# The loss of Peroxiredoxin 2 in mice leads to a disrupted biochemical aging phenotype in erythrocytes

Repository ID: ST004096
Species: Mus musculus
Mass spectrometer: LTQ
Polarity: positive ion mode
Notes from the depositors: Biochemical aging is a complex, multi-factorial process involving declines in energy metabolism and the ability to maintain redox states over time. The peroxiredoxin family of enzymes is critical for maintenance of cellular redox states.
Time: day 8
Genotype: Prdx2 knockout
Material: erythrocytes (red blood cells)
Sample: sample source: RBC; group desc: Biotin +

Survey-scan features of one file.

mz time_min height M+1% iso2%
387.5 3.67 1.0e4 - -
124.1 3.68 7.5e4 - -
478.1 3.68 1.2e4 - -
428.2 3.68 1.0e4 - -
811.9 3.68 1.6e4 - -
608.1 3.68 1.0e4 - -
311.2 3.70 1.7e4 - -
285.2 3.70 1.3e4 - -
410.8 3.71 4.5e4 - -
392.8 3.71 1.7e4 - -
401.4 3.72 5.8e4 - -
319.0 3.72 3.4e4 - -
413.6 3.72 1.2e4 - -
330.9 3.72 1.2e4 - -
122.3 3.72 1.2e4 - -
409.0 3.72 2.6e4 - -
121.2 3.72 1.8e4 - -
107.2 3.72 1.6e4 - -
811.9 3.72 1.2e4 - -
408.4 3.73 3.4e4 - -
176.1 3.73 3.3e4 - -
328.3 3.73 1.2e4 - -
345.2 3.74 1.7e4 - -
156.2 3.74 1.2e4 - -
103.2 3.75 4.1e4 - -
143.2 3.75 3.6e4 - -
125.2 3.75 1.1e4 - -
329.2 3.76 1.8e4 - -
321.2 3.77 6.3e4 32 -
240.1 3.77 4.9e4 - -
315.1 3.77 2.5e4 - -
387.9 3.77 1.3e4 - -
386.2 3.77 1.1e4 - -
423.3 3.78 5.2e4 18 -
154.2 3.78 1.2e4 - -
300.1 3.79 3.0e4 - -
430.1 3.79 2.8e4 41 -
409.3 3.79 2.7e4 - -
298.1 3.79 2.6e4 - -
412.7 3.79 1.9e4 - -
326.4 3.79 1.9e4 - -
293.1 3.79 1.6e4 - -
291.0 3.79 1.6e4 - -
414.7 3.79 1.5e4 - -
364.2 3.79 1.3e4 - -
447.3 3.79 1.1e4 - -
299.0 3.80 7.0e4 - -
313.0 3.80 4.1e4 - -
297.2 3.80 2.8e4 - -
281.1 3.80 2.0e4 - -
289.9 3.80 2.0e4 - -
284.1 3.80 1.8e4 - -
294.0 3.80 1.7e4 - -
314.0 3.80 1.5e4 - -
247.1 3.80 1.5e4 - -
407.1 3.80 1.4e4 - -
266.0 3.80 1.3e4 - -
432.2 3.80 1.1e4 - -
806.6 3.80 1.1e4 - -
338.0 3.80 1.1e4 - -
428.2 3.80 1.0e4 - -
400.3 3.80 9.6e3 - -
101.3 3.80 7.6e4 - -
163.1 3.80 4.3e4 - -
312.0 3.80 1.9e4 - -
282.0 3.80 1.7e4 - -
810.5 3.80 1.6e4 - -
337.0 3.80 1.4e4 - -
429.0 3.80 1.1e4 - -
811.0 3.81 3.2e4 - -
345.3 3.81 1.7e4 - -
462.3 3.81 1.0e4 - -
379.0 3.81 6.1e4 25 -
361.2 3.81 5.7e4 39 14
382.3 3.81 3.0e4 - -
381.2 3.81 2.2e4 - -
805.4 3.81 1.4e4 - -
376.1 3.82 6.4e4 - -
383.3 3.82 4.2e4 42 -
360.3 3.82 3.9e4 - -
319.1 3.82 3.4e4 32 -
375.3 3.82 2.5e4 - -
359.2 3.82 2.3e4 - -
388.3 3.82 1.1e4 - -
445.3 3.83 4.4e4 24 -
346.2 3.83 1.3e4 - -
336.3 3.84 1.4e4 - -
398.2 3.84 1.2e4 - -
436.7 3.84 1.0e4 - -
452.3 3.84 3.5e4 37 -
412.1 3.84 3.1e4 - -
392.0 3.84 2.2e4 - -
393.1 3.84 1.5e4 - -
489.4 3.84 1.1e4 - -
113.2 3.84 1.0e4 - -
229.1 3.85 5.3e4 - -
233.2 3.85 2.5e4 - -
455.0 3.85 1.7e4 47 -
277.1 3.85 1.6e4 - -
433.4 3.85 1.5e4 - -
827.2 3.85 1.2e4 - -
260.1 3.86 1.7e4 - -
305.1 3.86 1.1e4 - -
458.6 3.86 1.2e4 - -
810.2 3.87 1.1e4 - -
467.1 3.88 3.1e4 - -
468.0 3.88 1.9e4 - -
467.3 3.89 3.3e4 - -
474.3 3.89 1.7e4 28 -
413.5 3.89 1.2e4 - -
470.0 3.89 1.1e4 - -
142.2 3.90 1.1e4 - -
336.6 3.90 1.6e4 - -
439.2 3.90 1.1e4 - -
393.4 3.91 1.2e4 - -
420.2 3.91 1.2e4 - -
410.9 3.92 5.6e4 - -
334.2 3.92 1.5e4 - -
376.2 3.92 1.1e4 - -
355.2 3.92 1.1e4 - -
189.1 3.92 3.7e4 - -
360.4 3.92 1.2e4 - -
351.1 3.92 1.1e4 - -
211.1 3.93 4.7e4 - -
489.3 3.93 3.4e4 29 -
242.1 3.93 2.9e4 - -
305.2 3.93 1.7e4 - -
403.4 3.93 9.9e3 - -
496.3 3.94 1.9e4 37 -
264.1 3.94 1.4e4 - -
327.3 3.94 2.0e4 - -
388.2 3.94 9.8e3 - -
321.0 3.95 8.5e4 29 -
303.2 3.95 7.6e4 - -
410.3 3.95 3.6e4 - -
326.3 3.95 3.5e4 - -
304.1 3.95 3.2e4 - -
603.0 3.95 1.7e4 - -
132.2 3.95 1.6e4 - -
405.1 3.95 1.3e4 - -
719.1 3.95 1.3e4 - -
404.1 3.95 1.3e4 - -
325.3 3.96 6.7e4 - -
323.2 3.96 3.7e4 - -
624.9 3.96 3.0e4 - -
626.0 3.96 2.9e4 55 27
300.2 3.96 2.9e4 - -
413.1 3.96 2.2e4 - -
386.2 3.96 2.0e4 - -
317.2 3.96 1.5e4 - -
604.9 3.96 1.4e4 - -
718.0 3.96 1.3e4 - -
400.1 3.96 1.2e4 - -
387.3 3.96 9.8e3 - -
407.5 3.97 1.6e4 - -
340.4 3.97 1.3e4 - -
805.4 3.97 1.1e4 - -
190.1 3.97 7.1e4 - -
222.0 3.97 5.9e4 - -
218.0 3.97 5.3e4 - -
511.6 3.97 2.5e4 - -
471.1 3.98 6.1e4 29 15
227.1 3.98 6.0e4 - -
221.2 3.98 3.6e4 - -
409.0 3.98 2.7e4 - -
518.2 3.98 1.5e4 - -
416.2 3.98 1.1e4 - -
186.1 3.99 7.5e4 - -
411.4 3.99 6.9e4 32 -
153.2 3.99 3.2e4 - -
335.2 3.99 1.4e4 - -
228.1 3.99 2.4e4 - -
520.2 4.01 1.8e4 - -
533.4 4.01 2.7e4 - -
329.9 4.01 2.6e4 - -
524.8 4.01 1.7e4 - -
333.1 4.01 1.5e4 - -
804.3 4.01 1.1e4 - -
540.2 4.02 1.9e4 46 -
413.4 4.02 1.3e4 43 -
534.1 4.02 1.2e4 - -
331.3 4.03 2.2e4 - -
475.5 4.03 2.0e4 - -
476.0 4.04 1.6e4 - -
295.0 4.04 1.4e4 - -
225.1 4.05 1.7e4 - -
523.6 4.05 9.9e3 - -
359.2 4.06 3.5e4 24 -
555.4 4.06 2.9e4 22 27
361.2 4.06 1.4e4 - -
416.5 4.06 9.6e3 - -
411.7 4.06 6.9e4 - -
409.4 4.06 1.9e4 - -
562.0 4.06 1.3e4 - -
319.2 4.06 1.3e4 - -
563.0 4.06 1.2e4 54 -
408.4 4.06 1.0e4 - -
256.2 4.08 2.3e4 - -
321.3 4.08 1.1e4 - -
810.2 4.08 1.1e4 - -
